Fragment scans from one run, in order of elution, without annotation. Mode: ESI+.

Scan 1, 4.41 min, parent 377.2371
```text
375.2121: 100
261.1124: 59
359.2236: 49
220.0645: 44
375.1686: 38
109.0650: 33
317.1211: 33
271.1294: 31
169.0856: 30
204.9527: 30
359.1718: 30
235.9705: 29
219.1000: 29
249.1879: 29
286.1053: 28
356.9120: 28
264.1611: 28
347.8293: 28
124.0900: 26
289.0418: 26
291.1266: 26
301.1140: 26
320.1819: 26
254.8597: 25
311.1608: 25
95.0655: 25
133.0967: 25
151.0790: 25
165.0619: 25
236.1203: 25
243.0180: 25
288.1342: 25
361.2230: 25
153.0697: 24
206.1226: 24
223.0716: 24
```

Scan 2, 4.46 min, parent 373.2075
```text
219.0613: 100
220.0638: 25
371.1555: 14
152.0429: 14
221.0788: 11
287.1234: 10
177.0456: 10
370.2745: 10
181.0967: 9
155.0827: 9
159.1125: 9
206.0876: 9
301.2112: 9
313.1377: 8
249.1666: 7
178.0799: 7
329.1339: 7
215.0476: 7
241.1479: 7
332.2271: 7
369.2727: 7
61.0706: 7
119.0429: 7
347.1552: 7
353.1368: 7
169.9229: 7
356.1887: 6
201.0113: 6
203.1391: 6
208.0621: 6
211.0298: 6
160.9859: 6
239.0692: 6
269.1544: 6
276.1708: 6
151.0573: 6
```

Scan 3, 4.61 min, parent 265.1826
```text
263.1258: 100
249.1827: 61
249.0798: 44
159.1150: 39
228.1214: 39
119.0864: 37
203.1798: 37
198.9566: 36
263.1606: 32
95.0871: 31
167.1015: 31
198.0032: 29
215.1148: 29
123.0790: 28
147.0816: 28
175.1538: 28
245.0177: 28
193.0842: 27
222.1396: 27
246.1188: 27
187.0701: 27
176.0829: 26
180.9816: 26
258.8412: 26
123.1179: 26
199.0282: 26
242.0452: 26
225.0713: 25
247.1646: 25
149.0580: 25
192.1059: 25
249.0502: 25
107.0833: 24
149.0969: 24
171.0535: 24
214.0040: 24
```

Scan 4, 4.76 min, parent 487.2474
```text
274.0811: 100
386.2549: 94
266.0219: 88
155.1009: 87
433.2422: 85
406.0696: 84
188.1552: 82
323.9905: 81
350.9217: 81
485.2776: 81
346.3615: 78
461.2264: 76
139.1109: 75
321.1378: 75
436.2926: 75
439.1785: 75
319.1150: 73
434.1998: 73
485.3565: 73
324.8904: 72
469.2546: 72
181.1209: 70
230.9258: 70
288.9169: 70
177.1569: 69
192.0549: 69
229.2050: 69
249.0722: 67
272.1700: 67
273.0408: 67
293.9563: 66
314.0860: 66
370.8722: 66
446.6725: 66
460.1199: 66
482.2482: 64
```

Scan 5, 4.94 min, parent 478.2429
```text
307.0911: 100
387.2093: 98
299.0144: 97
435.2158: 89
142.1199: 87
262.1530: 85
95.0831: 79
153.0180: 79
315.1800: 75
329.8741: 75
159.1123: 74
162.0203: 74
403.8740: 74
184.0900: 72
352.8813: 72
231.1312: 71
391.4706: 71
243.1268: 69
332.1338: 69
447.2381: 67
295.1651: 66
440.1670: 66
275.1164: 64
475.3142: 64
476.2908: 64
476.3386: 64
307.1399: 62
322.8481: 62
368.1639: 62
433.2167: 62
220.0144: 61
255.0378: 61
263.7441: 61
397.1779: 59
244.0432: 57
288.9100: 57
```

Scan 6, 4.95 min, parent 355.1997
```text
325.1778: 100
326.1805: 15
327.1742: 7
149.0539: 7
261.1799: 6
351.8124: 4
```

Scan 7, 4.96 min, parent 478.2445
```text
447.2352: 100
135.0814: 82
283.0329: 70
439.9828: 69
191.2113: 64
281.1274: 64
237.9804: 63
267.8683: 63
264.1028: 61
287.1767: 61
435.2527: 61
259.1321: 58
317.2573: 58
449.2430: 58
308.9492: 55
353.1428: 55
418.1659: 55
473.9518: 54
225.9046: 53
415.1918: 51
462.1447: 51
209.1426: 49
225.0677: 49
117.0746: 48
198.1092: 48
229.0597: 48
284.1155: 48
303.1238: 48
241.0701: 47
475.2657: 47
149.0600: 46
341.2014: 46
380.8627: 45
406.1648: 43
226.0722: 42
352.9109: 42
```

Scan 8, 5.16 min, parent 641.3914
```text
333.2017: 100
334.2052: 38
207.0961: 30
287.1620: 24
315.1890: 22
206.1244: 14
332.1561: 10
331.1900: 9
331.1581: 8
349.1619: 8
347.1504: 7
134.0583: 7
241.0734: 6
370.1945: 6
392.9525: 6
115.0057: 6
223.7590: 6
242.8816: 6
133.0577: 6
283.0934: 6
303.1102: 6
536.2014: 6
637.3814: 6
323.1521: 6
113.9685: 5
301.8709: 5
487.3090: 5
489.5700: 5
173.0953: 5
337.1877: 5
141.0210: 5
333.2872: 5
598.7483: 5
196.1587: 5
285.1164: 5
356.1943: 5
```

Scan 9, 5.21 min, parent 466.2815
```text
191.1674: 100
129.0702: 85
162.0355: 85
375.8687: 84
329.6501: 78
230.0461: 76
380.2419: 75
161.0943: 74
406.2294: 72
109.1004: 71
132.0861: 68
445.1545: 66
211.0614: 65
288.1493: 65
395.8541: 65
440.6808: 65
401.1744: 62
175.1463: 60
201.1325: 60
210.1024: 60
391.2185: 60
415.1112: 60
463.8369: 60
284.1225: 57
209.0737: 56
251.0484: 56
389.2683: 56
418.1623: 56
447.2628: 56
393.9594: 54
428.1731: 54
293.0965: 53
321.1373: 53
322.0404: 51
342.1768: 51
464.2083: 50
```

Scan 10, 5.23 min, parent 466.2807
```text
311.0804: 100
464.2359: 92
293.0796: 90
315.9545: 87
417.1130: 87
132.0381: 83
384.0942: 75
451.2715: 75
193.1043: 73
410.0738: 73
163.1091: 72
146.1067: 70
395.1576: 70
400.7800: 70
331.1625: 68
445.1631: 67
147.0574: 65
287.0625: 65
311.1927: 65
327.1938: 65
370.8882: 65
390.9904: 65
373.3187: 63
329.0758: 62
357.1644: 62
366.2493: 62
374.1729: 62
449.1363: 62
434.2698: 60
450.2844: 60
463.2080: 52
251.0911: 47
```

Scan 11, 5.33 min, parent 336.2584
```text
165.1101: 100
220.1264: 45
318.2412: 43
194.1138: 38
180.0964: 31
317.1924: 23
334.2332: 22
214.1290: 22
119.0841: 18
275.1969: 17
207.0912: 17
258.1721: 16
294.9020: 16
263.9026: 16
173.0986: 15
299.2314: 15
175.1411: 14
292.9058: 14
132.0518: 14
257.1911: 14
137.0770: 13
174.1048: 13
193.0545: 13
261.1485: 13
120.0286: 13
168.0108: 13
205.1286: 13
276.2287: 13
281.1578: 13
213.8466: 13
231.0889: 13
313.9305: 13
99.0540: 12
203.1799: 12
221.1319: 12
306.2094: 12
```

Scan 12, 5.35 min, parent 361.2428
```text
359.2180: 100
183.1149: 39
226.9447: 28
311.1580: 27
341.1621: 24
320.0226: 23
322.0482: 22
251.8317: 21
214.0187: 21
316.1107: 21
273.0410: 21
123.0797: 20
311.0213: 20
338.6631: 20
345.1663: 20
206.0975: 20
280.8581: 20
109.8942: 19
158.9650: 19
209.1231: 19
272.1701: 19
248.1654: 19
259.0945: 19
305.0269: 19
99.0581: 18
237.1253: 18
284.1735: 18
341.0444: 18
121.0603: 18
233.9210: 18
251.0553: 18
338.8902: 18
132.9912: 17
133.1017: 17
139.0711: 17
165.1273: 17
```

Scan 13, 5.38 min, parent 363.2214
```text
361.2348: 100
133.0972: 7
158.9646: 7
197.1335: 5
226.9519: 4
144.0585: 4
184.0825: 4
301.9792: 4
163.0663: 4
192.1159: 4
```

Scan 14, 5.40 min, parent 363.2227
```text
361.2325: 100
158.9632: 8
335.1775: 8
261.1714: 6
361.1888: 6
248.1339: 6
285.1472: 6
243.0931: 6
281.3085: 6
360.1881: 6
183.0817: 6
340.0819: 6
217.0284: 5
222.0744: 5
239.1801: 5
273.0212: 5
140.1269: 5
233.1483: 5
243.1800: 5
315.8488: 5
217.0577: 5
355.1515: 5
173.1032: 5
207.1388: 5
307.3812: 5
133.0993: 5
162.0206: 5
188.1225: 5
286.9887: 5
135.0514: 5
167.0372: 5
226.0669: 5
256.1839: 5
143.1162: 4
281.1149: 4
315.9762: 4
```

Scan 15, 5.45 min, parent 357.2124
```text
271.1300: 100
355.1873: 31
230.1260: 22
272.1299: 14
339.1901: 10
355.2789: 10
189.0876: 9
311.1580: 9
270.1572: 9
259.1287: 8
150.0614: 7
325.1761: 6
273.1302: 5
233.1143: 5
```

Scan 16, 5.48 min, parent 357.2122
```text
279.1906: 100
271.1304: 42
355.1866: 24
280.1911: 21
272.1301: 19
270.1540: 14
230.1242: 13
339.1923: 12
311.1629: 8
241.1229: 8
231.0944: 7
149.0547: 7
190.0914: 7
273.1402: 7
263.1284: 7
355.2799: 7
195.1120: 6
128.0645: 6
145.1039: 6
325.1696: 5
277.1141: 5
287.1670: 5
249.0405: 5
95.0734: 5
173.0970: 5
297.1416: 5
154.0712: 5
229.1203: 5
317.1194: 5
143.0731: 5
225.1845: 5
295.1538: 5
324.2786: 5
230.0975: 5
279.0824: 5
147.0380: 5
```

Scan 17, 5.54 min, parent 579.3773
```text
301.1742: 100
302.1747: 26
279.1904: 24
320.2569: 17
321.1303: 17
537.3621: 16
321.1824: 14
562.3307: 14
323.1231: 12
321.2547: 11
126.9781: 10
237.9040: 10
322.1837: 10
577.3961: 9
110.9545: 9
207.1765: 9
248.1744: 9
303.1382: 9
225.0562: 9
284.0757: 9
235.0910: 8
158.9015: 8
247.1970: 8
344.1237: 8
113.9920: 8
334.2049: 8
543.3268: 8
148.0148: 8
334.1357: 8
544.3212: 8
242.2789: 8
253.1248: 8
207.1271: 7
210.0074: 7
494.3339: 7
289.0997: 7
```

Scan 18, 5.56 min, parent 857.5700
```text
301.1737: 100
302.1765: 14
579.3583: 9
313.1715: 7
295.1570: 6
580.3669: 4
587.3646: 4
```

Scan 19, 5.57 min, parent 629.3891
```text
373.1688: 100
355.1556: 74
237.0720: 62
551.3694: 51
224.1619: 45
313.1714: 36
364.1732: 36
295.1502: 33
369.2707: 31
238.0735: 29
275.0930: 28
179.0347: 27
376.2484: 25
235.0622: 24
263.1320: 24
277.1821: 24
374.1695: 24
217.0503: 24
552.3603: 23
296.1633: 23
365.1754: 22
371.1341: 22
391.1813: 21
611.3657: 20
375.2359: 20
592.8994: 19
145.0992: 19
335.1845: 19
395.1498: 19
253.0672: 18
264.1494: 18
563.3341: 18
149.9292: 17
252.0652: 17
420.1553: 17
543.3016: 17
```

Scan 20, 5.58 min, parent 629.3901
```text
373.1659: 100
355.1568: 49
313.1677: 46
551.3585: 37
237.0705: 29
295.1554: 29
331.1809: 26
364.1712: 26
281.1411: 21
372.1197: 19
491.2634: 19
552.3741: 19
207.1786: 18
271.0838: 18
275.0957: 17
379.1831: 17
278.7600: 14
371.1588: 14
301.1747: 14
225.1678: 13
257.0859: 13
343.1532: 13
280.2607: 13
341.1115: 12
452.2674: 12
152.0127: 12
236.9992: 12
473.2461: 12
195.0274: 12
217.0501: 12
299.1606: 12
375.1650: 12
358.8515: 12
397.1938: 12
227.0822: 11
229.2649: 11
```

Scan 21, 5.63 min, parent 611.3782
```text
357.2004: 100
279.1908: 59
358.2052: 23
231.0977: 14
355.1562: 12
339.1887: 12
191.0653: 11
280.1922: 11
213.1223: 6
311.1602: 6
271.1285: 6
190.0936: 6
356.1619: 5
301.1690: 5
310.1480: 5
219.1064: 5
313.1654: 4
373.1617: 4
192.0723: 4
```

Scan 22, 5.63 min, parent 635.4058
```text
301.1725: 100
379.1825: 54
302.1753: 25
361.1713: 20
380.2758: 19
380.1895: 14
246.1461: 7
237.0678: 6
633.4205: 6
632.3867: 6
635.3987: 6
364.1717: 5
381.2797: 5
555.3690: 5
633.3698: 5
206.1077: 4
227.0697: 4
313.1620: 4
241.0840: 4
```

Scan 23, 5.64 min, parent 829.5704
```text
573.3403: 100
301.1725: 53
574.3438: 37
579.3585: 32
575.3464: 18
572.3980: 5
570.2065: 5
```

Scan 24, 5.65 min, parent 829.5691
```text
573.3405: 100
574.3448: 38
579.3578: 28
301.1716: 14
575.3441: 7
577.3320: 6
```

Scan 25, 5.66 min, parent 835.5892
```text
301.1717: 100
579.3593: 70
580.3610: 22
302.1747: 17
581.3626: 6
303.1818: 6
```

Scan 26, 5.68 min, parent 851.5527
```text
301.1721: 100
573.3424: 41
579.3694: 21
574.3602: 16
597.3857: 15
302.1703: 13
341.1109: 13
575.3497: 11
235.0269: 11
403.2144: 10
595.3292: 10
306.0318: 10
281.1745: 10
321.1102: 10
253.0773: 9
295.1618: 9
239.0782: 9
444.1474: 9
595.2738: 9
430.3754: 9
511.1853: 9
390.9628: 9
592.3273: 8
438.7109: 8
245.1109: 8
333.1649: 8
576.3378: 8
474.3123: 8
563.2879: 8
254.3201: 7
282.1867: 7
313.1647: 7
355.1510: 7
380.2886: 7
524.1323: 7
219.0207: 7
```

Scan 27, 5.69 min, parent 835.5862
```text
301.1730: 100
579.3588: 88
302.1787: 32
580.3621: 25
581.3611: 8
303.1796: 5
575.3515: 5
```

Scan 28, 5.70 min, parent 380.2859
```text
279.1915: 100
280.1929: 25
295.1566: 19
362.2646: 13
313.1650: 13
301.1750: 8
263.1286: 7
281.1957: 7
330.2388: 6
341.1653: 5
363.2708: 5
308.2555: 5
150.0876: 5
314.1667: 4
332.2558: 4
```

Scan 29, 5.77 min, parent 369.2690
```text
197.0773: 100
301.1745: 94
367.2255: 32
239.1263: 24
295.1644: 21
263.1258: 18
265.0840: 18
278.0923: 16
353.1730: 15
145.1111: 15
351.2504: 15
191.0299: 14
229.1473: 14
135.1021: 14
335.2498: 14
133.0623: 13
230.1669: 13
319.2816: 13
344.2121: 13
204.1073: 13
294.2152: 13
349.2345: 13
121.0075: 13
243.1198: 13
245.1108: 13
327.1717: 13
226.1562: 12
252.7606: 12
113.0164: 12
277.2129: 12
296.1679: 12
109.1004: 12
123.1164: 11
169.0702: 11
249.1451: 11
253.1631: 11
```

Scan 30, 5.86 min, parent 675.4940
```text
301.1738: 100
302.1755: 16
397.2861: 11
391.2192: 7
537.7357: 7
279.0894: 6
243.0930: 6
301.0076: 6
105.0658: 6
393.0164: 6
301.9407: 6
109.0652: 6
140.9906: 6
134.0655: 5
301.1217: 5
341.2685: 5
263.1631: 5
593.3409: 5
79.9674: 5
231.1043: 5
265.1493: 5
380.0873: 5
263.1211: 5
267.1417: 5
299.1415: 5
303.1886: 5
595.3401: 5
225.1427: 5
229.0724: 5
240.9132: 5
593.3846: 5
673.3476: 5
158.0222: 5
227.1725: 5
377.2173: 5
437.1662: 5
```

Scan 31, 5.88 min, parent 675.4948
```text
301.1725: 100
302.1745: 36
397.2936: 18
279.1943: 11
419.2828: 11
247.0530: 9
625.3226: 8
193.0822: 8
418.2397: 8
560.2639: 8
219.1149: 8
304.1544: 8
322.1655: 8
381.1119: 8
465.5361: 8
673.2735: 8
171.0637: 7
221.0668: 7
417.1902: 7
449.2248: 7
299.1659: 7
349.1672: 7
547.2571: 7
672.3679: 7
270.0263: 7
407.2250: 7
374.1844: 7
385.2262: 7
396.0443: 7
560.3487: 7
170.0889: 7
175.0752: 7
305.1653: 7
189.0516: 6
240.1195: 6
406.1774: 6
```

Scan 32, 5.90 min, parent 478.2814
```text
279.1870: 100
295.1582: 89
343.1678: 75
301.1720: 64
472.5146: 59
351.1900: 57
476.2949: 57
282.6883: 53
367.6598: 52
231.7761: 50
275.0898: 50
370.2379: 50
406.2143: 50
304.1854: 49
426.8066: 49
430.1191: 47
```

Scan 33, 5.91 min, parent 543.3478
```text
295.1553: 100
313.1638: 65
263.1320: 44
281.1396: 28
287.1277: 22
293.1425: 22
296.1624: 21
331.1784: 18
207.0467: 12
329.1442: 12
285.1490: 11
294.1508: 11
540.3547: 10
282.1399: 10
290.0986: 10
527.2991: 10
237.0388: 10
264.0900: 10
149.1282: 9
265.1455: 9
411.7236: 9
525.3538: 9
245.1139: 9
409.1429: 9
465.3082: 9
480.4568: 9
212.9509: 9
299.1588: 9
309.1243: 8
324.2299: 8
347.1541: 8
503.2818: 8
291.1335: 8
294.8300: 8
297.1174: 8
305.1371: 8
```

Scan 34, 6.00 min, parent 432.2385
```text
396.2482: 100
397.2505: 63
264.1450: 50
147.1127: 45
225.0529: 45
113.0905: 44
221.1524: 44
233.1599: 44
244.1332: 43
299.2104: 43
117.0725: 42
189.1664: 42
351.1857: 42
188.1194: 39
255.0822: 39
269.1470: 39
317.1050: 39
344.3708: 39
57.0015: 38
293.1508: 38
405.1507: 38
429.7211: 38
175.0988: 37
335.2277: 37
345.4095: 37
187.0698: 37
376.0653: 37
147.0753: 36
336.0299: 36
375.1819: 36
147.1320: 35
335.1658: 35
363.1315: 35
402.7824: 35
133.1036: 34
279.1188: 34
```

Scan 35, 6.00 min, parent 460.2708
```text
230.1094: 100
97.0240: 61
359.2434: 61
426.2639: 61
302.1441: 59
321.1264: 59
183.0274: 58
328.0473: 58
324.7067: 57
379.1247: 57
346.8685: 54
273.1521: 53
353.2888: 53
408.2479: 53
198.9113: 52
213.1600: 52
344.8622: 52
426.3297: 52
317.3248: 51
458.2567: 51
233.0961: 50
183.0730: 49
251.1398: 49
279.1913: 49
428.9681: 49
192.1428: 47
209.8514: 47
339.2191: 47
457.9100: 46
105.0656: 44
337.8599: 43
458.3446: 43
215.0297: 42
438.9148: 42
409.2596: 41
157.1050: 40
```

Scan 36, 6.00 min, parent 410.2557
```text
378.2165: 100
183.0548: 50
380.2143: 41
379.2175: 30
182.0685: 27
147.0792: 19
185.0523: 18
119.0847: 18
200.0816: 15
381.2131: 15
184.0600: 8
295.1581: 8
323.1758: 7
127.0587: 7
110.0609: 6
165.1079: 5
211.0555: 5
132.0723: 5
254.9741: 5
149.0898: 5
228.0548: 5
241.1568: 5
248.1333: 5
373.1606: 5
393.2682: 5
121.1016: 5
214.1492: 5
360.2154: 5
396.2143: 5
407.3014: 5
137.1316: 5
193.1512: 5
392.3175: 5
157.0975: 5
201.0985: 5
226.0617: 5
```

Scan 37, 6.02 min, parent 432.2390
```text
364.1419: 100
363.1376: 98
308.1523: 64
263.0981: 57
130.0716: 56
164.1061: 56
303.0445: 56
119.0875: 54
228.9546: 53
347.6550: 51
175.1884: 49
367.0495: 49
121.0951: 48
363.1096: 48
301.1720: 47
251.8912: 46
173.0557: 45
299.1567: 44
347.1727: 44
389.1309: 43
147.0786: 42
303.3252: 42
393.1776: 42
396.2556: 42
428.3626: 42
123.1097: 41
226.9517: 41
243.1236: 41
327.2656: 41
360.2214: 41
363.2537: 41
416.0850: 41
107.0478: 40
387.2054: 40
411.1707: 40
424.4088: 40
```

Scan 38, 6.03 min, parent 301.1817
```text
299.1532: 100
117.0675: 74
239.1765: 54
113.0588: 51
161.1322: 51
164.9674: 51
215.1437: 50
299.0695: 50
147.1104: 49
189.0816: 49
173.1271: 48
190.0435: 48
222.1452: 48
159.1123: 47
299.1976: 47
121.1024: 45
193.1596: 45
206.0799: 45
105.0738: 44
131.0792: 44
246.1465: 44
197.0798: 43
219.1384: 43
223.1521: 43
241.1923: 43
91.0604: 42
215.0007: 42
135.0836: 41
149.1283: 40
255.7917: 40
285.2274: 40
287.1264: 40
132.0403: 39
145.1067: 39
187.1080: 39
217.1218: 39
```

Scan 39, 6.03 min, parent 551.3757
```text
295.1566: 100
313.1676: 94
281.1460: 74
331.1804: 57
301.1707: 53
263.1312: 50
296.1613: 23
264.1314: 22
251.1288: 22
302.1728: 21
299.1509: 19
232.0672: 15
416.2556: 15
316.1667: 14
317.1088: 14
547.8438: 14
314.1767: 14
109.0630: 13
297.9449: 13
158.1021: 13
229.0901: 13
266.1513: 13
276.1143: 13
331.1422: 13
107.0807: 12
295.2277: 12
352.0891: 12
269.1410: 12
390.9587: 12
104.9985: 12
111.1411: 12
225.1247: 12
263.9899: 12
317.1544: 12
330.1960: 12
297.1681: 11
```

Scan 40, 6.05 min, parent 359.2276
```text
279.1908: 100
357.1975: 22
280.1915: 16
219.0954: 11
271.1267: 10
151.0365: 10
230.1207: 10
293.1442: 8
357.1709: 8
105.0657: 8
221.1113: 8
173.0951: 7
231.1313: 7
242.1317: 7
272.1282: 7
294.1574: 7
208.1051: 7
151.0058: 7
281.2080: 7
329.1048: 7
198.0955: 6
231.0950: 6
258.1402: 6
121.1040: 6
188.0732: 6
190.0986: 6
272.1533: 6
339.1948: 6
343.2271: 6
357.2924: 6
357.3451: 6
202.0935: 6
215.1555: 6
254.1615: 6
144.0772: 6
149.0117: 6
```

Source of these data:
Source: Cyanobacteria
Acquired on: maXis
Preparation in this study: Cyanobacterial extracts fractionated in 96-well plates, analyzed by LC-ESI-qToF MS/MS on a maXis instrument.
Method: LC-ESI-qToF MS/MS, maXis
Title: Cyanobacteria
Repository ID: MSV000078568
